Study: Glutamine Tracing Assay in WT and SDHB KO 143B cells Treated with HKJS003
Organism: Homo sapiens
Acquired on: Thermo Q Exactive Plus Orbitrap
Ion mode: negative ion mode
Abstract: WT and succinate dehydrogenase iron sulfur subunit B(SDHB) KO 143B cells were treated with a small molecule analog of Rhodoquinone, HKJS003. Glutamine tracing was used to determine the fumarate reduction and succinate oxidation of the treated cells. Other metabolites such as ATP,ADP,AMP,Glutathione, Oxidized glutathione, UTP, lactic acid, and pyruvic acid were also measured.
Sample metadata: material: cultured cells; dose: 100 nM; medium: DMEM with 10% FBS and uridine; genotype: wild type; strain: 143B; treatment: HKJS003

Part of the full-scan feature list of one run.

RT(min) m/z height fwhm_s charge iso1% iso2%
1.98 283.111 3.3e5 8 1 17 -
1.98 328.232 1.1e5 9 - - -
1.98 255.247 8.0e4 17 - - -
1.98 250.145 6.9e4 10 - - -
2.00 269.249 4.9e5 9 1 18 -
2.00 743.545 1.4e5 17 1 63 -
2.00 536.506 1.2e5 13 - - -
2.00 305.249 8.7e4 9 - - -
2.01 279.233 4.3e5 10 1 20 -
2.01 257.240 2.4e5 14 - - -
2.01 297.244 1.4e5 15 1 20 -
2.01 509.289 1.3e5 9 1 31 -
2.01 350.216 6.4e4 10 - - -
2.01 599.502 5.8e4 12 - - -
2.03 804.578 4.0e5 23 1 56 -
2.03 267.233 3.9e5 10 1 25 -
2.03 868.573 3.6e5 16 1 49 -
2.03 239.202 3.0e5 10 1 21 -
2.03 842.557 2.9e5 13 1 55 -
2.03 828.576 2.5e5 17 1 63 -
2.03 870.587 1.9e5 16 1 50 -
2.03 892.573 1.8e5 12 1 58 -
2.03 854.593 1.7e5 17 1 47 -
2.03 852.577 1.7e5 13 1 46 -
2.03 802.562 1.4e5 16 1 43 -
2.03 174.078 1.4e5 19 - - -
2.03 269.132 1.4e5 7 - - -
2.03 251.096 1.4e5 7 - - -
2.03 249.154 1.3e5 10 - - -
2.03 840.541 1.3e5 7 - - -
2.03 156.056 1.3e5 30 - - -
2.03 716.526 1.3e5 26 1 40 -
2.03 894.587 1.2e5 12 1 49 -
2.03 341.306 1.2e5 9 - - -
2.03 299.259 1.1e5 10 - - -
2.03 104.024 1.0e5 20 - - -
2.03 303.233 9.8e4 12 1 27 -
2.03 213.078 9.5e4 14 - - -
2.03 700.501 9.0e4 16 - - -
2.03 226.073 8.4e4 10 - - -
2.03 223.074 6.8e4 12 - - -
2.03 78.958 6.3e4 10 - - -
2.03 673.482 2.7e5 22 - - -
2.03 645.451 2.1e5 15 1 42 -
2.03 657.487 6.3e4 22 - - -
2.03 251.202 6.3e4 9 - - -
2.03 688.494 6.2e4 16 - - -
2.03 297.047 5.7e4 15 - - -
2.05 844.572 3.9e5 16 1 55 -
2.05 277.145 3.8e5 7 1 15 -
2.05 830.593 2.1e5 24 1 50 -
2.05 776.547 2.1e5 17 1 39 -
2.05 790.524 1.9e5 10 1 39 -
2.05 866.557 1.8e5 13 1 75 -
2.05 239.238 1.6e5 9 1 11 -
2.05 343.322 1.4e5 9 1 21 -
2.05 816.541 1.4e5 13 - - -
2.05 806.556 1.2e5 13 1 72 -
2.05 252.074 1.2e5 7 - - -
2.05 832.571 1.1e5 12 - - -
2.05 169.051 1.1e5 29 - - -
2.05 824.585 1.0e5 19 - - -
2.05 826.559 9.0e4 13 - - -
2.05 856.608 9.0e4 26 - - -
2.05 142.040 8.3e4 13 - - -
2.05 251.105 7.5e4 9 - - -
2.06 249.078 1.1e5 10 - - -
2.06 419.258 6.6e4 26 - - -
2.08 236.096 5.1e5 7 1 9 8
2.08 213.186 4.8e5 13 1 16 -
2.08 778.562 3.2e5 20 1 55 -
2.08 671.467 2.7e5 14 1 46 -
2.08 352.077 2.6e5 10 1 28 6
2.08 241.072 2.6e5 10 2 29 -
2.08 489.302 2.4e5 24 1 42 -
2.08 134.894 2.3e5 27 - - -
2.08 807.596 2.2e5 32 - - -
2.08 766.526 2.1e5 16 - - -
2.08 315.291 2.0e5 9 1 20 -
2.08 269.213 1.9e5 13 1 14 -
2.08 699.498 1.8e5 20 - - -
2.08 271.228 1.5e5 14 1 24 -
2.08 233.155 1.0e5 16 1 14 -
2.08 697.482 1.0e5 18 1 55 -
2.08 223.028 8.8e4 14 - - -
2.08 473.306 8.5e4 20 - - -
2.08 796.554 7.9e4 17 - - -
2.08 283.147 6.5e4 7 - - -
2.08 244.138 1.6e5 6 1 10 -
2.08 239.060 9.8e4 18 - - -
2.08 659.503 7.0e4 30 1 41 -
2.08 675.488 6.0e4 23 - - -
2.10 353.049 4.4e5 9 1 20 4
2.10 197.154 8.8e4 9 - - -
2.10 795.554 7.2e4 14 - - -
2.10 176.046 7.1e4 10 - - -
2.10 207.139 6.7e4 10 - - -
2.12 269.140 3.6e5 7 1 15 -
2.12 76.003 2.9e5 16 - - -
2.12 94.003 2.2e5 4 - - -
2.12 115.014 1.4e5 13 - - -
2.12 674.486 1.2e5 26 - - -
2.12 211.073 1.0e5 7 - - -
2.12 115.050 9.2e4 9 - - -
2.12 100.998 8.6e4 20 - - -
2.12 185.046 7.5e4 10 - - -
2.12 174.067 7.5e4 10 - - -
2.12 780.574 7.3e4 29 - - -
2.12 177.041 7.1e4 7 - - -
2.13 429.081 5.1e5 10 1 27 -
2.13 234.064 9.2e4 8 - - -
2.13 221.082 6.2e4 7 - - -
2.15 211.134 1.0e5 9 - - -
2.15 172.142 9.9e4 67 - - -
2.15 761.547 9.6e4 10 - - -
2.15 219.175 8.3e4 20 - - -
2.15 136.891 6.6e4 16 - - -
2.15 169.123 6.5e4 29 - - -
2.15 492.347 6.3e4 12 - - -
2.15 253.145 1.2e5 7 - - -
2.15 365.118 1.1e5 6 1 16 -
2.15 524.300 7.4e4 10 1 29 29
2.17 763.562 4.7e5 19 1 45 20
2.17 806.592 3.8e5 32 - - -
2.17 522.284 1.7e5 9 1 31 16
2.17 188.111 8.3e4 10 - - -
2.17 849.604 8.3e4 32 - - -
2.18 616.472 2.1e5 19 1 41 -
2.18 599.321 2.1e5 9 1 31 8
2.18 464.315 1.0e5 11 1 28 -
2.20 597.306 1.6e5 9 1 31 -
2.20 236.078 1.2e5 7 - - -
2.20 619.290 8.4e4 10 1 25 -
2.20 735.532 6.7e4 6 - - -
2.20 183.138 6.1e4 6 - - -
2.20 127.014 5.9e4 6 - - -
2.20 478.294 1.3e5 9 1 23 -
2.22 832.609 1.3e5 30 - - -
2.22 480.310 1.2e5 10 1 30 -
2.22 270.117 7.1e4 9 - - -
2.22 436.284 1.1e5 10 1 17 -
2.22 498.290 6.4e4 10 1 36 -
2.24 193.048 2.5e5 7 - - -
2.24 165.040 2.2e5 13 - - -
2.24 74.005 1.6e5 7 - - -
2.24 583.346 1.5e5 9 - - -
2.24 158.060 1.5e5 7 - - -
2.24 568.363 1.2e5 10 1 32 -
2.24 117.019 1.1e5 9 - - -
2.24 437.268 8.6e4 12 - - -
2.24 500.279 7.5e4 10 1 31 -
2.25 584.358 3.1e5 10 1 27 10
2.25 417.074 1.2e5 8 - - -
2.25 604.327 6.6e4 10 1 27 -
2.27 74.006 4.9e5 6 - - -
2.27 117.033 4.7e5 7 - - -
2.27 396.087 4.3e5 8 1 21 -
2.27 171.059 2.9e5 7 - - -
2.27 270.026 8.7e4 7 - - -
2.27 808.600 8.0e4 23 - - -
2.27 582.342 4.6e5 10 - - -
2.27 433.017 1.5e5 8 1 29 -
2.27 355.074 1.2e5 9 - - -
2.27 566.347 8.1e4 13 1 41 -
2.29 114.037 2.0e5 9 - - -
2.29 435.252 1.8e5 10 1 26 -
2.29 418.069 1.0e5 10 1 25 -
2.29 199.133 8.8e4 107 - - -
2.29 494.326 7.8e4 12 1 34 -
2.29 833.611 7.6e4 16 - - -
2.29 834.623 7.4e4 19 - - -
2.29 173.118 6.8e4 39 - - -
2.30 409.236 2.2e5 9 1 18 8
2.30 277.018 2.0e5 7 1 19 -
2.30 540.331 1.4e5 11 1 30 -
2.30 570.379 8.6e4 12 1 38 -
2.32 225.089 1.9e5 3 - - -
2.32 554.311 9.8e4 10 1 40 -
2.32 255.100 7.8e4 9 - - -
2.32 395.257 7.5e4 10 1 20 -
2.32 155.070 6.1e4 13 - - -
2.32 542.347 2.5e5 10 1 30 -
2.34 187.006 3.8e5 9 - - -
2.34 289.088 1.7e5 13 - - -
2.34 351.034 1.0e5 7 1 19 -
2.34 144.110 8.1e4 132 - - -
2.36 307.113 3.6e5 7 1 18 -
2.37 528.295 5.9e4 9 1 22 -
2.39 242.176 3.1e5 7 1 12 -
2.39 117.019 1.9e5 6 - - -
2.39 188.035 1.4e5 6 - - -
2.39 104.024 1.1e5 9 - - -
2.39 76.987 1.0e5 9 - - -
2.39 143.035 9.9e4 7 - - -
2.39 135.019 9.9e4 6 - - -
2.39 176.057 8.0e4 6 - - -
2.39 230.068 6.9e4 4 - - -
2.41 341.281 8.5e4 6 - - -
2.41 448.307 6.7e4 8 - - -
2.44 766.530 8.0e4 9 - - -
